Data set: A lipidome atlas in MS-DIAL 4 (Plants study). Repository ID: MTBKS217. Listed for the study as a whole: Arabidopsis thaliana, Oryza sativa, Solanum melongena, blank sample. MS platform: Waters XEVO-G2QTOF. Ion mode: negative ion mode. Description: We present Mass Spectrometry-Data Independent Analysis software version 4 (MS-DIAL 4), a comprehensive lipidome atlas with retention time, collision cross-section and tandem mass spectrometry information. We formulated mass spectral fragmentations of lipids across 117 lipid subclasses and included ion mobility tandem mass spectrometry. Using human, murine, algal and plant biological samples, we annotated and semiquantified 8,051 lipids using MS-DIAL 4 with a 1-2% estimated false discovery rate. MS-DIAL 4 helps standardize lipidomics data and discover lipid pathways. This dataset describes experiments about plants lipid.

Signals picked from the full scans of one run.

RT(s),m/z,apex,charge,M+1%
300,968.521,3.9e2,-,-
300,219.845,3.4e2,-,-
301,859.635,4.3e2,-,-
301,120.056,2.4e2,-,-
301,633.392,6.1e2,-,-
301,888.676,5.2e2,-,-
301,231.934,3.8e2,-,-
301,827.587,3.3e2,-,-
301,793.576,3.1e2,1,55
301,221.835,3.1e2,-,-
301,490.478,2.6e2,-,-
302,842.595,6.8e2,-,-
302,596.457,4.6e2,-,-
302,972.529,3.5e2,-,-
302,989.501,3.3e2,-,-
302,826.581,2.4e2,-,-
302,824.570,5.7e2,-,-
302,195.813,4.7e2,-,-
302,106.042,4.5e2,-,-
302,524.403,3.2e2,-,-
303,463.456,6.1e2,-,-
303,868.570,5.0e2,-,-
303,115.920,3.2e2,-,-
303,148.052,3.0e2,-,-
303,1022.540,3.8e2,-,-
303,869.551,2.7e2,-,-
303,701.572,2.5e2,-,-
304,144.924,5.1e2,-,-
304,800.547,3.7e2,-,-
304,1000.545,2.7e2,-,-
304,621.380,4.9e2,-,-
304,255.822,3.8e2,-,-
304,803.582,3.6e2,-,-
304,841.583,2.9e2,-,-
304,1006.511,2.6e2,1,44
304,989.654,6.9e2,-,-
304,876.668,6.9e2,1,38
304,101.934,6.1e2,-,-
304,199.804,3.3e2,-,-
304,913.676,2.6e2,-,-
